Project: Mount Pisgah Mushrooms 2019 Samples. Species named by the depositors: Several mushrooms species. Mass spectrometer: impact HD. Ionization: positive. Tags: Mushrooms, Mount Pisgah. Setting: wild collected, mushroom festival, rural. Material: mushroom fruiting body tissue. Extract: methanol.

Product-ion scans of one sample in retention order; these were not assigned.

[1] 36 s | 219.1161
{"mzs": [60.0124,70.0334,72.0487,84.0122,86.0659,87.0693,90.0251,95.0203,96.0521,97.9953,103.0268,107.0327,108.0407,109.0420,110.0445,120.0546,124.0494,132.0773,140.0828,142.0639,164.0135,173.1075,185.0638,186.0693,193.0428,201.0463,202.0913,202.1218],
 "intensities": [4.6,4.6,8.2,3.5,100.0,3.7,9.4,6.7,5.9,8.4,10.8,4.6,9.9,3.6,6.4,23.7,20.5,47.5,4.1,6.8,15.4,12.3,7.6,13.6,6.1,8.0,5.3,4.6]}

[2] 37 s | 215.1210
{"mzs": [70.0327,72.0485,84.0141,84.0503,86.0656,91.0263,100.0475,108.0153,109.0008,110.0442,116.0435,118.0038,129.0754,136.0149,137.0191,150.0672,168.0625],
 "intensities": [37.8,35.0,6.3,4.8,12.3,3.1,3.9,7.7,5.8,5.6,100.0,3.4,6.8,37.9,4.9,3.2,3.7]}

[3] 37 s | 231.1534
{"mzs": [69.0377,70.0328,72.0486,74.0285,84.0142,84.0511,84.9982,86.0662,87.0690,110.0420,116.0436,118.0597,132.0759,144.0773,173.0590],
 "intensities": [7.9,13.8,57.8,21.3,3.6,3.2,55.7,100.0,4.6,3.4,31.6,3.7,13.4,4.9,3.6]}

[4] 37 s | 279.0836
{"mzs": [164.0127,216.0474,233.0754,234.0792,279.0839],
 "intensities": [3.1,4.2,100.0,12.2,74.7]}

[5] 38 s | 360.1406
{"mzs": [72.0485,84.0144,84.0509,84.9981,86.0668,96.9995,102.0271,109.0007,110.0433,115.0128,116.0436,127.0133,129.0771,130.0249,132.0766,144.0400,145.0259,146.0304,147.0532,148.0368,158.0661,163.0371,175.0972,185.1447,199.1619,215.1200,230.0969,231.0829],
 "intensities": [8.4,10.6,8.4,100.0,66.6,19.8,9.7,17.2,8.8,7.8,10.5,57.7,12.6,15.3,8.7,6.7,70.2,6.8,13.8,7.0,6.7,16.8,8.0,22.4,8.8,8.5,6.8,10.8]}

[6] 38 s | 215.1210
{"mzs": [70.0328,72.0493,84.0150,84.0500,84.9273,86.0666,100.0448,105.0409,108.0184,109.0008,110.0437,116.0436,117.0470,121.0522,134.9855,136.0145,137.0189,137.0383,152.0833,154.0289,184.0811],
 "intensities": [32.7,27.4,7.2,9.1,3.4,17.6,4.1,3.8,8.6,15.0,6.4,100.0,4.6,3.2,3.0,48.6,8.6,3.6,3.6,6.5,3.3]}

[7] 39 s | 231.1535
{"mzs": [69.0375,70.0332,72.0489,74.0280,84.0137,84.0496,84.9980,86.0663,87.0687,116.0438,132.0758,144.0764,173.0584],
 "intensities": [7.5,14.2,60.4,23.5,3.0,4.2,60.5,100.0,5.2,33.7,13.6,4.8,4.1]}

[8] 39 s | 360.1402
{"mzs": [70.0329,72.0488,84.0150,84.0497,84.9980,86.0663,96.9998,99.0150,101.0426,102.0266,109.0011,115.0110,116.0439,127.0132,129.0775,130.0240,140.0481,145.0256,147.0517,148.0357,163.0380,183.1287,185.1436,199.1621,210.0584,215.1203,231.0814,344.1780],
 "intensities": [14.1,14.0,9.9,22.2,91.4,74.9,40.6,12.4,9.0,10.3,32.4,10.5,12.0,86.2,23.6,19.7,10.3,100.0,9.0,10.3,17.8,8.8,22.9,11.1,8.8,14.5,11.8,9.2]}

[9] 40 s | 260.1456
{"mzs": [70.0333,83.0300,84.0140,84.0511,84.9982,85.0174,86.0664,87.0692,101.0429,102.0263,104.0789,112.0118,120.0541,124.9748,129.0408,129.0768,130.0243,132.0766,133.0795,143.0933,152.0834,182.0976,184.0516,196.1249,197.0256,197.1093,242.1333,243.1202],
 "intensities": [3.7,25.0,100.0,4.7,4.0,3.9,95.5,4.1,7.3,10.2,8.4,6.6,4.5,8.9,14.2,3.5,15.4,46.9,3.5,4.3,3.9,5.2,4.7,15.9,4.1,43.0,42.8,5.9]}

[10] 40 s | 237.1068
{"mzs": [103.0260,120.0545,121.0579,190.0664,235.0921],
 "intensities": [14.6,100.0,5.9,3.3,18.3]}

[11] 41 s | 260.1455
{"mzs": [83.0296,84.0141,84.0514,85.0167,86.0660,87.0700,102.0265,104.0792,112.0122,124.9740,129.0410,129.0779,130.0248,132.0769,141.0423,152.0836,184.0521,196.1246,197.1085,198.1092,242.1331,243.1211],
 "intensities": [24.2,100.0,3.7,6.5,80.7,3.3,12.0,9.2,6.2,8.1,9.6,3.0,14.7,54.1,3.2,6.4,3.1,14.9,39.9,4.8,28.4,6.4]}

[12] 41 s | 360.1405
{"mzs": [69.0006,72.0488,84.0141,84.0504,84.9982,86.0664,91.0089,96.9997,102.0265,109.0012,115.0107,116.0436,127.0138,129.0773,130.0266,145.0253,148.0371,158.0656,163.0385,175.0960,183.1291,185.0729,185.1446,199.1613,215.1200,231.0815,277.0691,344.1790],
 "intensities": [10.6,10.2,8.2,13.2,100.0,74.6,7.6,30.2,11.9,25.2,7.1,6.9,80.6,30.4,7.0,83.1,8.8,7.2,23.5,9.1,10.9,7.3,27.4,7.7,10.9,10.5,7.5,12.6]}

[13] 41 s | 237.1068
{"mzs": [103.0259,120.0544,121.0578,235.0910],
 "intensities": [13.5,100.0,6.4,16.0]}

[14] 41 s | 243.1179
{"mzs": [70.0327,83.0297,84.0138,84.0491,84.9978,86.0661,87.0253,97.9956,109.9965,110.0447,112.0583,113.0806,116.0441,120.0536,121.0579,124.0111,128.0463,129.0767,132.0751,141.0780,155.0667,166.0631,170.0378,175.0961,191.0706,199.0668,225.1397,241.1399],
 "intensities": [25.0,35.2,73.2,20.7,43.0,100.0,8.2,10.4,50.6,27.3,10.1,36.0,10.5,15.1,15.7,13.3,10.4,15.2,21.4,65.1,12.9,17.8,11.2,12.1,12.7,7.9,8.6,16.7]}

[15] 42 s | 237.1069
{"mzs": [103.0260,120.0545,121.0580,235.0908],
 "intensities": [16.0,100.0,7.8,13.5]}

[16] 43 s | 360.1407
{"mzs": [70.0320,72.0493,84.0133,84.0505,84.9982,86.0657,96.9998,102.0261,109.0009,115.0132,116.0438,127.0134,129.0765,130.0249,132.0778,140.0480,144.0433,145.0257,148.0360,158.0655,163.0372,175.0986,185.1445,199.1617,215.1201,247.1138,277.0681,344.1819],
 "intensities": [9.8,12.4,9.5,25.8,100.0,95.3,37.6,9.5,26.9,12.7,11.7,73.7,31.8,9.8,11.8,7.9,10.3,90.1,14.6,9.6,26.6,8.1,25.9,15.4,9.6,9.5,10.3,17.3]}

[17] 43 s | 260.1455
{"mzs": [83.0299,84.0140,85.0168,86.0661,102.0263,104.0794,112.0124,124.9741,129.0406,130.0249,132.0768,133.0807,141.0411,152.0826,182.0978,184.0519,196.1245,197.1088,198.1119,242.1340,243.1187],
 "intensities": [16.8,100.0,3.8,67.3,13.0,5.8,7.6,7.5,6.9,16.6,41.6,3.3,3.8,6.0,5.2,7.9,8.7,32.9,3.3,21.4,6.5]}

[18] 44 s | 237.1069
{"mzs": [103.0262,120.0545,121.0573,235.0914],
 "intensities": [16.4,100.0,7.0,14.6]}

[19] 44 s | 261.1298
{"mzs": [72.0488,83.0296,84.0140,84.0509,84.9977,85.0175,86.0663,87.0696,102.0266,112.0124,120.0535,129.0412,130.0245,132.0765,133.0064,144.0396,162.0547,196.1252,197.1091,242.1331,243.1180],
 "intensities": [3.4,7.9,100.0,4.5,3.1,3.6,77.1,5.2,25.0,4.2,3.4,5.6,15.5,40.5,3.6,4.1,4.4,3.0,31.1,6.9,6.0]}

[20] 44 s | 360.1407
{"mzs": [70.0333,72.0487,84.0129,84.0503,84.9979,86.0664,96.9996,99.0144,109.0013,115.0124,127.0127,129.0763,130.0240,133.0356,140.0487,142.0605,144.0419,145.0251,148.0379,158.0693,163.0388,175.0977,183.1281,185.1437,199.1609,231.0847,247.1120,344.1813],
 "intensities": [6.5,14.7,6.6,15.0,100.0,70.1,24.2,8.1,18.8,6.5,71.8,25.6,10.6,7.7,7.1,5.9,6.2,84.9,10.2,7.1,19.4,11.9,7.1,26.8,7.7,5.9,10.9,11.4]}

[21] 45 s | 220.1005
{"mzs": [69.9961,70.0333,81.0382,91.0247,93.0401,95.0204,95.0574,96.0553,103.0259,105.0401,107.0302,108.0418,109.0005,110.0430,112.0833,119.0461,120.0545,124.0506,140.0825,142.0631,158.0945,164.0127,175.0986,184.0784,185.0611,186.0700,187.0722,201.0481],
 "intensities": [5.2,5.3,3.8,7.5,3.9,6.1,6.9,4.6,24.4,4.5,6.9,11.1,7.4,7.9,4.1,4.6,100.0,12.8,16.8,4.2,10.0,5.5,4.2,7.1,14.1,13.0,4.2,20.9]}

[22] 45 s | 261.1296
{"mzs": [84.0141,84.0498,85.0000,85.0166,86.0663,87.0689,102.0270,112.0119,120.0560,129.0410,130.0249,132.0767,133.0069,141.0420,152.0843,197.1096,243.1205],
 "intensities": [100.0,3.8,3.6,3.8,76.5,4.4,21.8,6.3,4.3,4.2,14.0,44.4,3.3,4.6,4.4,32.2,3.8]}

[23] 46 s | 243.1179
{"mzs": [70.0326,83.0268,84.0138,84.0505,84.9989,86.0669,109.9973,110.0436,112.0480,113.0803,117.0306,120.0552,121.0581,128.0461,129.0776,132.0762,137.0516,141.0777,153.0459,155.0694,164.0495,177.9915,191.0695,192.0449,199.0693,209.0790,225.1453,241.0896],
 "intensities": [23.8,10.6,98.6,45.3,44.2,100.0,19.8,50.2,11.7,13.9,12.1,25.3,13.2,20.9,21.2,21.1,11.7,24.3,9.7,13.3,20.2,11.2,28.5,12.7,28.7,9.7,14.6,11.2]}

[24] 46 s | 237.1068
{"mzs": [103.0264,120.0543,121.0575,164.0130,166.0648,190.0664,235.0907],
 "intensities": [16.6,100.0,6.9,3.9,5.1,3.6,40.0]}

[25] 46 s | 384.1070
{"mzs": [95.0315,120.0544,136.0373,162.0555,188.0381,192.0320,206.0485,234.0460,252.0571,253.0604,279.1557,281.1707,338.2338,384.1085],
 "intensities": [4.5,5.1,11.4,20.1,10.8,14.1,9.5,15.3,100.0,10.5,8.2,3.1,3.1,3.2]}

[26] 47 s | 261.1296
{"mzs": [84.0140,84.9979,85.0175,86.0663,102.0268,110.0431,112.0120,120.0542,129.0404,130.0247,132.0769,141.0415,197.1090,243.1169],
 "intensities": [100.0,3.9,4.8,72.5,27.5,3.4,8.9,4.4,5.8,12.1,45.9,3.3,31.1,6.0]}

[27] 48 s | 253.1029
{"mzs": [103.0258,110.0430,120.0545,121.0571,131.0228,144.0569,149.0372,166.0643,180.0080,180.9921,207.0929,208.0427],
 "intensities": [6.0,4.2,100.0,8.9,4.2,3.2,4.5,14.4,4.6,3.9,3.1,4.0]}

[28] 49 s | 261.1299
{"mzs": [70.0321,84.0143,84.0516,85.0171,86.0663,102.0264,104.0248,110.0450,112.0129,116.0430,120.0555,129.0750,130.0240,132.0543,132.0768,133.0090,133.0840,141.0419,143.0938,150.0369,158.0693,159.0682,175.0977,182.0713,182.0973,197.1093,200.1076,243.1162],
 "intensities": [4.4,100.0,4.8,6.2,83.5,28.9,5.2,6.1,17.6,5.1,6.4,5.9,35.6,6.4,50.7,5.0,3.9,6.4,4.0,4.3,4.0,4.6,5.6,4.6,7.6,24.9,4.1,5.0]}

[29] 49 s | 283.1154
{"mzs": [80.0189,81.0387,84.0140,86.0662,91.0250,93.0283,103.0258,107.0220,108.0528,109.0372,110.0421,116.0438,120.0545,121.0579,130.0239,154.0616,157.0428,164.9964,174.0697,175.0651,175.0960,176.0699,183.0435,192.0817,197.0264,200.0499,266.0904,281.0895],
 "intensities": [30.0,12.5,52.4,9.2,12.9,12.3,8.5,5.1,100.0,21.3,13.5,13.5,40.5,7.6,14.0,7.1,4.7,10.6,11.7,13.0,5.4,5.2,5.0,4.8,14.1,7.3,5.0,5.6]}

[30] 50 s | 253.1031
{"mzs": [103.0268,120.0546,121.0572,131.0240,144.0560,162.0688,164.9974,166.0639,180.0096,207.0935],
 "intensities": [4.9,100.0,8.6,3.2,4.1,4.4,3.9,16.7,4.2,3.9]}

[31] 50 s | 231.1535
{"mzs": [69.0373,70.0329,72.0487,84.9982,86.0663,87.0703,116.0439,144.0771],
 "intensities": [7.6,22.7,43.1,44.2,100.0,4.4,51.4,3.8]}

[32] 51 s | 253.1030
{"mzs": [103.0254,120.0542,121.0598,131.0236,144.0565,166.0642],
 "intensities": [8.5,100.0,5.7,3.0,3.4,17.1]}

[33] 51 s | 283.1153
{"mzs": [80.0181,84.0142,84.0507,91.0245,93.0274,103.0273,108.0528,109.0360,109.0564,110.0416,120.0545,121.0593,126.0670,130.0242,164.0495,164.9965,166.0652,167.0117,172.0551,173.0730,174.0726,175.0656,176.0692,180.0091,182.0396,182.0739,197.0241,201.0540],
 "intensities": [26.4,84.9,6.1,14.4,14.0,5.5,100.0,7.9,6.1,19.3,45.6,8.5,5.3,16.0,7.4,14.7,9.3,11.0,7.4,6.6,5.5,11.6,6.8,7.3,5.8,6.0,24.5,5.9]}

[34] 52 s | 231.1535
{"mzs": [69.0373,70.0328,72.0487,84.9982,86.0662,87.0696,116.0440,117.0477,132.0758],
 "intensities": [9.3,21.2,41.5,14.3,100.0,4.9,60.3,3.5,3.1]}

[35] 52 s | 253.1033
{"mzs": [103.0265,120.0543,121.0582,131.0233,144.0574,166.0639],
 "intensities": [5.7,100.0,7.0,3.1,3.9,21.5]}

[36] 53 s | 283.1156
{"mzs": [80.0187,81.0393,84.0138,86.0668,91.0244,93.0271,102.0272,104.0251,108.0532,109.0376,110.0429,120.0540,121.0585,130.0246,131.0250,136.0353,137.0391,152.0336,153.0302,164.9952,166.0641,174.0721,175.0648,182.0391,197.0252,200.0526,201.0556,281.1363],
 "intensities": [23.2,9.7,65.8,6.0,10.8,8.9,5.0,5.1,100.0,25.6,10.0,44.4,9.5,16.8,5.5,5.8,6.7,10.7,5.4,19.3,8.9,5.2,10.6,5.9,26.4,5.7,9.8,8.4]}

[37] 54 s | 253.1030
{"mzs": [103.0259,120.0546,121.0571,131.0243,144.0564,166.0643,207.0937,208.0412],
 "intensities": [9.2,100.0,6.4,3.2,5.2,22.0,3.4,3.6]}

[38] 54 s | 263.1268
{"mzs": [69.0376,70.0345,84.0141,84.0493,86.0666,102.0273,103.0266,110.0442,112.0128,115.0118,116.0432,118.0392,120.0543,121.0571,122.0443,130.0244,131.0254,132.0566,133.0075,144.0588,146.0353,148.0367,150.0335,170.0399,180.0081,233.0756,234.0800,244.1018],
 "intensities": [8.2,11.7,13.4,10.4,61.0,6.6,10.9,9.5,51.5,13.2,7.2,7.7,100.0,7.0,10.8,78.2,6.2,11.6,15.0,6.7,10.5,7.1,6.3,6.9,11.3,24.1,6.4,5.8]}

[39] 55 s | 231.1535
{"mzs": [69.0377,70.0326,72.0486,86.0664,87.0700,116.0437,117.0464,132.0769],
 "intensities": [5.3,30.0,63.8,100.0,4.0,89.9,4.3,6.5]}

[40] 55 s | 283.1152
{"mzs": [80.0183,81.0387,84.0138,84.0502,91.0252,93.0277,103.0245,108.0531,109.0382,110.0428,120.0543,121.0576,130.0245,152.0364,154.0632,156.0562,158.0572,164.9973,166.0672,172.0535,174.0688,175.0659,176.0689,182.0392,197.0251,200.0527,201.0578,266.0876],
 "intensities": [17.4,6.3,60.4,6.4,13.3,9.6,6.3,100.0,12.3,10.4,53.9,5.1,9.4,8.4,5.4,3.8,4.1,5.0,6.6,6.3,7.4,7.6,7.7,7.0,5.6,9.0,10.0,6.1]}

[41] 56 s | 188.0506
{"mzs": [84.0498,91.0247,109.0016,115.0271,116.0325,117.0347,118.0389,119.0419,121.0010,122.9830,123.0195,124.9955,127.0271,139.0209,140.0274,142.0410,143.0485,144.0548,145.0567,146.0361,147.0394,152.0302,155.0374,162.0357,170.0393],
 "intensities": [4.8,15.4,3.3,37.6,6.9,16.9,100.0,6.2,4.2,3.9,5.3,5.6,3.9,13.9,3.4,27.8,54.2,23.9,3.2,26.5,3.4,5.0,8.2,3.0,20.3]}

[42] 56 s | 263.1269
{"mzs": [69.0369,84.0507,86.0656,97.0363,103.0261,104.0246,110.0445,112.0119,115.0101,116.0451,120.0545,121.0597,122.0455,130.0251,130.0619,131.0271,132.0547,133.0083,144.0580,146.0355,148.0383,150.0340,156.0541,159.0692,180.0090,188.0521,200.0530,233.0752],
 "intensities": [5.0,5.0,46.7,5.3,14.3,7.7,5.7,35.3,9.1,4.5,100.0,4.7,6.3,40.7,4.8,5.4,6.3,6.8,4.9,8.6,4.4,6.7,6.3,6.3,5.9,7.3,4.9,17.5]}

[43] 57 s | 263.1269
{"mzs": [69.0380,84.0129,84.0486,86.0302,86.0660,91.0246,102.0255,103.0259,104.0250,110.0433,112.0115,115.0126,120.0548,121.0576,122.0439,130.0244,131.0270,132.0559,133.0071,144.0569,148.0379,150.0325,159.0709,169.1120,175.0693,180.0087,188.0504,233.0752],
 "intensities": [3.7,7.7,3.5,3.7,38.4,3.4,6.5,12.4,5.2,6.8,25.7,5.0,100.0,4.6,5.1,36.8,3.3,6.0,7.1,5.8,5.7,3.8,4.7,3.3,3.5,3.3,3.9,15.1]}

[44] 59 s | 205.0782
{"mzs": [91.0244,115.0274,117.0322,118.0387,119.0419,130.0403,132.0559,142.0417,143.0492,144.0562,145.0596,146.0364,147.0398,155.0370,159.0692,160.0550,170.0387,188.0500],
 "intensities": [6.9,21.9,9.3,100.0,5.7,19.3,27.3,26.6,44.1,42.9,5.3,97.1,4.1,4.7,15.2,3.2,18.8,14.3]}

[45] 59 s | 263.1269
{"mzs": [69.0380,86.0663,103.0266,104.0256,110.0433,112.0128,115.0123,120.0543,121.0591,130.0237,132.0562,133.0069,144.0567,146.0352,148.0386,159.0684,170.0386,180.0082,188.0495,233.0759],
 "intensities": [3.1,27.6,9.5,4.2,4.2,11.4,3.4,100.0,4.0,16.8,5.3,3.3,8.4,3.1,3.1,4.3,6.2,4.5,3.7,8.9]}

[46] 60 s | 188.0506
{"mzs": [91.0240,115.0274,116.0326,117.0327,118.0383,119.0431,123.0173,124.9970,142.0400,143.0490,144.0554,146.0350,155.0431,170.0383],
 "intensities": [11.8,34.9,5.1,10.2,100.0,6.3,5.1,5.5,27.3,53.2,24.9,14.9,4.3,7.5]}

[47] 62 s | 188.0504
{"mzs": [84.0499,91.0236,95.0219,105.0186,114.0286,115.0280,116.0359,117.0312,118.0384,119.0413,120.0546,121.0110,122.9827,124.9989,127.0326,128.0293,132.0555,142.0419,143.0481,144.0148,144.0571,146.0355,155.0387,170.0347,186.0688],
 "intensities": [4.8,20.7,4.8,3.3,4.9,36.4,5.4,17.6,100.0,8.8,3.2,4.4,4.3,5.5,4.3,4.1,4.2,23.7,71.7,3.1,33.5,30.4,4.7,8.0,3.4]}

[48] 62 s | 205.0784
{"mzs": [91.0237,115.0280,117.0315,118.0386,119.0419,130.0401,132.0556,133.0266,133.0594,142.0408,143.0487,144.0566,146.0361,147.0387,155.0385,159.0695,170.0381,188.0501],
 "intensities": [9.4,18.6,14.5,100.0,3.9,14.2,28.1,3.5,3.4,16.9,35.7,39.8,88.4,5.6,4.0,12.2,19.4,10.8]}

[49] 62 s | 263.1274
{"mzs": [70.0328,86.0308,86.0665,91.0239,103.0269,104.0244,110.0429,120.0544,121.0568,132.0561,133.0073,144.0563,146.0366,150.0350,159.0695,180.0084,188.0478,233.0752],
 "intensities": [3.9,4.4,25.4,3.1,12.2,5.4,5.2,100.0,3.7,3.7,5.9,5.6,3.2,4.0,4.7,4.3,3.5,9.8]}

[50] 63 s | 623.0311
{"mzs": [166.0638,269.9221,283.1147,289.9311,331.9426,351.9518,393.9620,413.9705,415.9671,455.9814,457.9783,475.9895,477.9846,478.9824,540.0042,541.0061,558.0142,623.0311],
 "intensities": [4.0,3.8,6.0,4.1,7.6,6.4,17.0,9.6,11.3,14.1,5.4,16.2,32.6,3.8,82.4,8.9,27.6,100.0]}

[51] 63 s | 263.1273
{"mzs": [86.0666,103.0259,104.0246,120.0546,132.0545,144.0554,150.0358,159.0694,170.0387,188.0496,233.0760],
 "intensities": [23.8,8.0,5.3,100.0,5.9,4.6,5.8,10.7,3.1,4.0,6.9]}
